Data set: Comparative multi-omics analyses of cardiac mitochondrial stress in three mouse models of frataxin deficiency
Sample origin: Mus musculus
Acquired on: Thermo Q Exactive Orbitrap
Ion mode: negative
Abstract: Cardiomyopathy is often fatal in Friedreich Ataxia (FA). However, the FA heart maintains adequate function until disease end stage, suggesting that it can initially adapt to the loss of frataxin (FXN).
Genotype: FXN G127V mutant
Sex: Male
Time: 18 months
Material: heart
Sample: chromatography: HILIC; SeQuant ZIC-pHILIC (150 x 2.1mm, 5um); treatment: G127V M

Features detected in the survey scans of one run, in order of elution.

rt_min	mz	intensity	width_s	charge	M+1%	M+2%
2.94	190.108	3.8e4	5	-	-	-
2.94	199.134	2.8e4	49	-	-	-
2.94	112.023	2.5e4	53	-	-	-
2.94	183.102	1.9e4	21	-	-	-
2.94	125.097	1.6e4	5	-	-	-
2.94	227.129	1.5e4	8	-	-	-
2.96	145.087	9.2e4	7	-	-	-
2.96	148.040	6.7e4	13	-	-	-
2.96	185.028	5.0e4	7	-	-	-
2.96	188.039	4.4e4	5	-	-	-
2.96	514.284	2.3e4	11	-	-	-
2.96	175.097	2.3e4	7	-	-	-
2.96	152.071	2.0e4	110	-	-	-
2.96	232.082	1.5e4	23	-	-	-
2.96	135.003	1.3e4	16	-	-	-
2.96	164.046	1.2e4	24	-	-	-
2.99	369.228	3.4e4	7	-	-	-
2.99	228.160	1.7e4	5	-	-	-
2.99	119.976	1.7e4	7	-	-	-
2.99	132.900	1.5e4	50	-	-	-
3.01	207.012	3.4e4	9	-	-	-
3.01	211.134	1.7e4	27	-	-	-
3.01	159.041	1.5e4	151	-	-	-
3.03	431.047	1.3e4	32	-	-	-
3.03	199.061	1.2e4	29	-	-	-
3.03	162.982	1.2e4	15	-	-	-
3.03	213.067	1.2e4	16	-	-	-
3.05	109.008	4.2e4	165	-	-	-
3.05	232.065	2.7e4	13	-	-	-
3.05	222.937	1.9e4	172	-	-	-
3.05	100.012	1.4e4	23	-	-	-
3.05	119.039	1.3e4	31	-	-	-
3.05	145.025	1.2e4	25	-	-	-
3.05	393.092	1.1e4	20	-	-	-
3.07	119.025	1.6e4	28	-	-	-
3.07	254.013	1.6e4	13	-	-	-
3.07	208.054	1.4e4	19	-	-	-
3.07	256.996	1.4e4	23	-	-	-
3.10	181.009	5.3e4	168	-	-	-
3.10	138.039	1.4e4	29	-	-	-
3.10	274.962	1.4e4	16	-	-	-
3.10	104.043	1.3e4	7	-	-	-
3.12	101.981	2.6e4	159	-	-	-
3.14	112.982	4.0e4	17	-	-	-
3.14	112.048	2.1e4	12	-	-	-
3.14	128.031	2.0e4	23	-	-	-
3.14	125.044	1.5e4	50	-	-	-
3.14	218.103	1.4e4	61	-	-	-
3.14	195.933	1.4e4	12	-	-	-
3.14	82.030	1.1e4	15	-	-	-
3.16	197.963	5.3e4	17	-	-	-
3.16	356.103	2.3e4	30	-	-	-
3.16	96.987	1.4e4	41	-	-	-
3.16	74.962	1.4e4	54	-	-	-
3.19	257.969	6.3e4	17	-	-	-
3.19	170.944	1.8e4	16	-	-	-
3.19	230.950	1.6e4	15	-	-	-
3.19	226.978	1.6e4	16	-	-	-
3.19	124.015	1.1e4	25	-	-	-
3.21	150.044	2.0e4	15	-	-	-
3.21	132.057	1.2e4	21	-	-	-
3.23	137.010	1.4e4	49	-	-	-
3.23	119.039	1.4e4	16	-	-	-
3.23	160.025	1.3e4	26	-	-	-
3.25	303.037	1.6e4	81	-	-	-
3.25	151.008	1.5e4	48	-	-	-
3.25	204.924	1.1e4	7	-	-	-
3.27	194.988	4.1e4	24	-	-	-
3.27	128.039	2.0e4	58	-	-	-
3.27	146.036	1.2e4	17	-	-	-
3.30	112.988	7.9e4	5	-	-	-
3.30	112.990	2.6e4	13	-	-	-
3.30	112.055	1.9e4	26	-	-	-
3.30	119.025	1.6e4	13	-	-	-
3.30	177.047	1.5e4	56	-	-	-
3.30	106.981	1.3e4	28	-	-	-
3.30	269.248	1.2e4	28	-	-	-
3.30	154.037	1.2e4	42	-	-	-
3.32	135.056	1.4e4	79	-	-	-
3.32	249.061	1.1e4	20	-	-	-
3.34	160.999	1.3e4	25	-	-	-
3.36	336.037	6.0e4	37	-	-	-
3.36	115.023	1.4e4	114	-	-	-
3.36	205.072	1.2e4	28	-	-	-
3.38	234.098	6.4e4	29	-	-	-
3.40	118.904	1.6e4	18	-	-	-
3.40	209.949	1.3e4	21	-	-	-
3.40	116.080	1.3e4	14	-	-	-
3.40	82.030	1.2e4	17	-	-	-
3.43	193.050	1.6e4	44	-	-	-
3.43	427.053	1.3e4	21	-	-	-
3.45	128.018	1.2e4	26	-	-	-
3.45	183.102	1.1e4	12	-	-	-
3.47	174.019	1.1e4	8	-	-	-
3.49	125.900	1.5e4	106	-	-	-
3.54	109.009	1.9e4	66	-	-	-
3.54	123.003	1.2e4	9	-	-	-
3.56	149.988	9.3e4	65	-	-	-
3.56	177.032	2.9e4	312	-	-	-
3.56	128.030	2.6e4	100	-	-	-
3.56	151.008	1.9e4	19	-	-	-
3.56	119.030	1.7e4	150	-	-	-
3.56	195.030	1.4e4	22	-	-	-
3.56	170.011	1.3e4	62	-	-	-
3.56	164.046	1.2e4	47	-	-	-
3.58	109.001	4.9e4	149	-	-	-
3.58	176.093	1.9e4	21	-	-	-
3.58	205.035	1.3e4	43	-	-	-
3.58	199.134	1.2e4	30	-	-	-
3.60	301.104	7.9e4	28	-	-	-
3.60	149.989	7.2e4	12	-	-	-
3.60	157.014	1.5e4	40	-	-	-
3.60	138.039	1.1e4	7	-	-	-
3.62	277.059	9.9e4	26	-	-	-
3.62	208.065	2.7e4	20	-	-	-
3.65	135.031	2.3e4	59	-	-	-
3.65	110.044	1.3e4	54	-	-	-
3.65	201.077	1.3e4	18	-	-	-
3.65	183.066	1.2e4	33	-	-	-
3.67	304.078	4.9e4	26	-	-	-
3.67	119.976	1.7e4	34	-	-	-
3.67	203.046	1.4e4	60	-	-	-
3.67	204.924	1.4e4	47	-	-	-
3.67	117.075	1.3e4	32	-	-	-
3.67	212.056	1.2e4	41	-	-	-
3.69	279.057	3.0e4	25	-	-	-
3.69	148.999	1.3e4	32	-	-	-
3.69	302.107	1.3e4	24	-	-	-
3.69	217.035	1.3e4	34	-	-	-
3.69	179.903	1.2e4	13	-	-	-
3.69	135.003	1.1e4	13	-	-	-
3.69	168.989	1.1e4	15	-	-	-
3.71	119.025	1.5e4	100	-	-	-
3.71	198.892	1.2e4	17	-	-	-
3.71	174.023	1.1e4	13	-	-	-
3.71	167.021	1.1e4	27	-	-	-
3.73	149.061	8.8e4	43	1	13	-
3.73	141.023	1.2e4	13	-	-	-
3.76	92.928	6.0e4	173	-	-	-
3.76	98.949	2.8e4	15	-	-	-
3.76	177.048	1.9e4	63	-	-	-
3.76	145.062	1.4e4	66	-	-	-
3.76	239.067	1.3e4	62	-	-	-
3.76	183.077	1.2e4	91	-	-	-
3.76	127.998	1.2e4	42	-	-	-
3.76	144.992	1.1e4	51	-	-	-
3.78	194.955	1.3e4	30	-	-	-
3.78	431.047	1.2e4	37	-	-	-
3.80	140.018	1.3e4	16	-	-	-
3.80	195.077	1.2e4	20	-	-	-
3.80	131.967	1.1e4	19	-	-	-
3.82	149.989	7.6e4	9	-	-	-
3.85	188.986	1.1e5	16	-	-	-
3.85	177.905	1.7e4	101	-	-	-
3.85	206.082	1.7e4	51	-	-	-
3.85	187.072	1.4e4	12	-	-	-
3.85	132.038	1.4e4	93	-	-	-
3.87	112.023	2.0e4	8	-	-	-
3.87	211.072	1.6e4	27	-	-	-
3.87	106.981	1.2e4	32	-	-	-
3.89	202.108	3.0e4	31	-	-	-
3.89	220.082	1.6e4	25	-	-	-
3.89	209.949	1.3e4	51	-	-	-
3.91	151.008	1.6e4	73	-	-	-
3.91	148.970	1.4e4	114	-	-	-
3.91	198.077	1.4e4	97	-	-	-
3.91	74.962	1.4e4	31	-	-	-
3.91	138.039	1.3e4	39	-	-	-
3.91	125.044	1.2e4	44	-	-	-
3.91	177.055	1.2e4	15	-	-	-
3.91	198.892	1.1e4	19	-	-	-
3.93	119.976	1.8e4	17	-	-	-
3.93	150.004	1.8e4	110	-	-	-
3.93	151.021	1.2e4	28	-	-	-
3.93	187.015	1.1e4	24	-	-	-
3.96	149.989	6.7e4	13	-	-	-
3.96	179.955	1.3e4	13	-	-	-
3.98	236.093	1.8e4	35	-	-	-
3.98	148.023	1.2e4	13	-	-	-
4.00	154.025	5.0e4	84	-	-	-
4.00	248.079	1.7e4	24	-	-	-
4.00	308.100	1.5e4	23	-	-	-
4.00	151.021	1.4e4	92	-	-	-
4.00	137.010	1.2e4	48	-	-	-
4.02	252.045	1.9e4	19	-	-	-
4.02	106.041	1.3e4	8	-	-	-
4.02	162.982	1.2e4	66	-	-	-
4.02	205.071	1.2e4	11	-	-	-
4.05	204.066	1.7e4	39	-	-	-
4.05	136.051	1.5e4	108	-	-	-
4.05	199.134	1.3e4	28	-	-	-
4.05	183.066	1.2e4	25	-	-	-
4.07	173.118	1.6e4	69	-	-	-
4.07	131.054	1.5e4	59	-	-	-
4.09	128.030	2.1e4	104	-	-	-
4.09	125.061	1.4e4	31	-	-	-
4.09	140.071	1.4e4	107	-	-	-
4.09	145.999	1.3e4	57	-	-	-
4.09	174.019	1.3e4	12	-	-	-
4.09	249.061	1.2e4	32	-	-	-
4.09	135.003	1.2e4	29	-	-	-
4.09	84.009	1.1e4	17	-	-	-
4.11	157.033	1.4e4	80	-	-	-
4.14	121.944	9.1e4	191	-	-	-
4.14	187.061	2.3e4	37	-	-	-
4.14	213.044	1.3e4	17	-	-	-
4.14	277.144	1.2e4	61	-	-	-
4.14	168.914	1.2e4	55	-	-	-
4.16	112.048	2.0e4	90	-	-	-
4.18	179.902	1.3e4	20	-	-	-
4.20	156.049	1.3e4	7	-	-	-
4.20	119.039	1.3e4	17	-	-	-
4.22	110.001	3.8e4	88	-	-	-
4.22	173.994	1.1e4	11	-	-	-
4.25	128.031	2.1e4	16	-	-	-
4.25	145.025	1.1e4	31	-	-	-
4.27	149.988	8.3e4	73	-	-	-
4.27	156.965	2.0e4	145	-	-	-
4.27	173.035	1.2e4	19	-	-	-
4.27	160.999	1.2e4	48	-	-	-
4.29	94.925	4.1e4	171	-	-	-
4.29	149.947	2.0e4	19	-	-	-
4.29	125.900	1.7e4	11	-	-	-
4.29	132.075	1.7e4	29	-	-	-
4.29	106.041	1.4e4	21	-	-	-
4.29	186.077	1.2e4	13	-	-	-
4.31	234.098	4.5e4	35	-	-	-
4.31	119.976	1.6e4	7	-	-	-
4.31	205.025	1.6e4	150	-	-	-
4.31	198.041	1.5e4	36	-	-	-
4.31	130.060	1.4e4	12	-	-	-
4.31	193.050	1.4e4	24	-	-	-
4.31	100.985	1.3e4	37	-	-	-
4.31	140.018	1.2e4	5	-	-	-
4.31	119.031	1.2e4	27	-	-	-
4.31	112.012	1.1e4	8	-	-	-
4.31	166.062	1.1e4	29	-	-	-
4.31	123.003	1.1e4	19	-	-	-
4.34	112.988	2.4e4	53	-	-	-
4.34	148.999	1.2e4	23	-	-	-
4.36	205.034	1.4e4	12	-	-	-
4.36	154.037	1.3e4	53	-	-	-
4.36	125.061	1.2e4	12	-	-	-
4.38	232.046	1.7e4	187	-	-	-
4.38	135.056	1.4e4	84	-	-	-
4.38	389.291	1.2e4	48	-	-	-
4.40	119.039	1.3e4	54	-	-	-
4.43	220.029	3.3e4	21	-	-	-
4.43	150.948	1.8e4	132	-	-	-
4.43	195.030	1.2e4	33	-	-	-
4.45	127.034	1.5e4	113	-	-	-
4.45	150.886	1.4e4	80	-	-	-
4.45	110.044	1.1e4	9	-	-	-
4.47	204.030	1.2e5	28	-	-	-
4.47	74.962	1.2e4	16	-	-	-
4.49	149.945	5.3e4	12	-	-	-
4.49	154.025	3.7e4	9	-	-	-
4.49	167.837	3.5e4	21	-	-	-
4.49	158.871	2.5e4	19	-	-	-
4.49	225.796	2.5e4	17	-	-	-
4.49	160.868	1.7e4	17	-	-	-
4.51	203.869	4.7e4	12	-	-	-
4.51	122.072	4.3e4	100	-	-	-
4.51	160.040	3.7e4	36	-	-	-
4.51	169.834	3.5e4	24	-	-	-
4.51	132.868	2.8e4	23	-	-	-
4.51	261.134	2.8e4	31	-	-	-
4.51	135.031	2.1e4	20	-	-	-
4.51	171.831	1.8e4	23	-	-	-
4.51	105.955	1.4e4	11	-	-	-
4.51	395.089	1.3e4	28	-	-	-
4.51	145.062	1.2e4	48	-	-	-
4.54	125.900	1.1e5	19	-	-	-
4.54	147.946	8.9e4	19	-	-	-
4.54	109.006	7.5e4	5	-	-	-
4.54	146.908	6.3e4	19	-	-	-
4.54	214.833	5.0e4	15	-	-	-
4.54	205.867	4.5e4	12	-	-	-
4.54	212.835	4.2e4	15	-	-	-
4.54	127.897	4.1e4	16	-	-	-
4.54	128.038	4.0e4	9	-	-	-
4.54	223.798	3.6e4	20	-	-	-
4.54	109.009	3.3e4	8	-	-	-
4.54	148.906	2.7e4	20	-	-	-
4.54	103.957	2.4e4	19	-	-	-
4.54	134.865	1.5e4	23	-	-	-
4.54	157.014	1.4e4	49	-	-	-
4.54	194.988	1.3e4	23	-	-	-
4.54	247.893	1.2e4	15	-	-	-
4.56	221.800	2.5e4	19	-	-	-
4.56	216.830	2.0e4	11	-	-	-
4.56	238.927	1.8e4	17	-	-	-
4.56	128.031	1.8e4	9	-	-	-
4.56	239.067	1.4e4	12	-	-	-
4.58	155.010	1.4e4	105	-	-	-
4.58	116.043	1.2e4	67	-	-	-
4.60	227.067	1.0e5	20	-	-	-
4.60	172.098	3.8e4	37	-	-	-
4.60	265.041	3.3e4	19	-	-	-
4.60	203.046	1.2e4	13	-	-	-
4.63	217.035	1.3e4	77	-	-	-
4.65	154.025	3.8e4	13	-	-	-
4.65	166.993	1.6e4	143	-	-	-
4.65	145.014	1.6e4	191	-	-	-
4.65	303.037	1.2e4	21	-	-	-
4.67	263.044	9.8e4	21	-	-	-
4.67	287.088	5.7e4	19	-	-	-
4.67	112.056	2.1e4	107	-	-	-
4.67	177.048	2.0e4	36	-	-	-
4.67	102.028	1.6e4	160	-	-	-
4.67	431.047	1.5e4	50	-	-	-
4.67	151.021	1.5e4	13	-	-	-
4.67	168.989	1.2e4	12	-	-	-
4.67	208.054	1.2e4	31	-	-	-
4.69	290.063	4.4e4	19	-	-	-
4.69	183.066	2.7e4	24	-	-	-
4.69	119.976	1.9e4	8	-	-	-
4.69	195.997	1.7e4	17	-	-	-
4.69	199.097	1.2e4	40	-	-	-
4.69	145.999	1.2e4	25	-	-	-
4.69	107.956	1.1e4	45	-	-	-
4.71	157.033	1.3e4	42	-	-	-
4.71	125.061	1.2e4	24	-	-	-
4.74	112.017	2.5e4	16	-	-	-
4.74	200.051	1.4e4	13	-	-	-
4.76	193.022	2.5e4	16	-	-	-
4.76	168.978	2.2e4	17	-	-	-
4.76	174.829	1.3e4	26	-	-	-
4.76	253.093	1.2e4	30	-	-	-
4.76	82.030	1.2e4	24	-	-	-
4.76	340.987	1.1e4	12	-	-	-
4.78	198.054	4.5e4	17	-	-	-
4.80	222.098	3.6e4	17	-	-	-
4.80	193.062	1.3e4	46	-	-	-
4.80	106.041	1.2e4	28	-	-	-
4.82	147.066	1.7e4	15	-	-	-
4.82	365.031	1.2e4	13	-	-	-
4.85	125.900	3.2e4	11	-	-	-
4.85	172.830	3.0e4	34	-	-	-
4.85	160.999	1.2e4	16	-	-	-
4.87	150.042	3.1e4	53	-	-	-
4.87	149.977	1.3e4	27	-	-	-
4.87	83.014	1.3e4	30	-	-	-
4.87	107.008	1.2e4	20	-	-	-
4.89	166.062	1.2e4	24	-	-	-
4.91	192.066	1.0e5	22	1	12	-
4.91	200.056	1.3e4	30	-	-	-
4.91	141.092	1.2e4	13	-	-	-
4.91	125.047	1.1e4	12	-	-	-
4.93	170.833	6.2e4	83	-	-	-
4.93	168.836	4.2e4	66	-	-	-
4.96	291.063	6.0e4	20	-	-	-
4.96	125.900	2.4e4	23	-	-	-
4.96	220.065	2.4e4	17	-	-	-
4.96	132.982	2.2e4	50	-	-	-
4.96	238.087	1.6e4	18	-	-	-
4.96	119.031	1.4e4	36	-	-	-
4.96	112.012	1.3e4	14	-	-	-
4.96	162.982	1.2e4	40	-	-	-
4.96	131.054	1.2e4	15	-	-	-
4.96	191.010	1.2e4	31	-	-	-
4.96	269.081	1.1e4	12	-	-	-
4.96	199.072	1.1e4	14	-	-	-
4.98	266.041	2.2e4	18	-	-	-
4.98	154.034	1.3e4	21	-	-	-
4.98	102.038	1.3e4	30	-	-	-
4.98	159.085	1.2e4	20	-	-	-
5.00	264.044	5.2e4	22	-	-	-
5.00	246.078	1.8e4	13	-	-	-
5.00	290.068	1.5e4	10	-	-	-
5.00	100.986	1.3e4	9	-	-	-
5.00	125.044	1.2e4	21	-	-	-
5.02	159.102	3.6e4	26	-	-	-
5.02	148.999	1.4e4	28	-	-	-
5.02	100.012	1.2e4	16	-	-	-
5.02	164.010	1.2e4	5	-	-	-
5.02	236.992	1.1e4	29	-	-	-
5.02	131.967	1.1e4	13	-	-	-
5.04	149.989	7.1e4	9	-	-	-
5.04	109.001	3.6e4	25	-	-	-
5.04	135.031	2.1e4	13	-	-	-
5.04	177.034	1.7e4	134	-	-	-
5.04	121.031	1.6e4	175	-	-	-
5.04	141.011	1.6e4	133	-	-	-
5.04	109.010	1.4e4	27	-	-	-
5.04	160.999	1.2e4	15	-	-	-
5.04	208.054	1.1e4	8	-	-	-
5.07	256.995	1.6e4	62	-	-	-
5.09	234.976	1.8e4	34	-	-	-
5.09	356.964	1.4e4	16	-	-	-
5.11	288.088	3.8e4	22	-	-	-
5.11	112.988	2.2e4	9	-	-	-
5.11	125.007	1.1e4	20	-	-	-
5.13	154.025	3.7e4	10	-	-	-
5.13	226.049	2.5e4	13	-	-	-
5.13	99.028	1.4e4	6	-	-	-
5.13	123.028	1.3e4	8	-	-	-
5.13	168.914	1.2e4	22	-	-	-
5.13	163.061	1.2e4	10	-	-	-
5.15	473.182	3.2e4	11	-	-	-
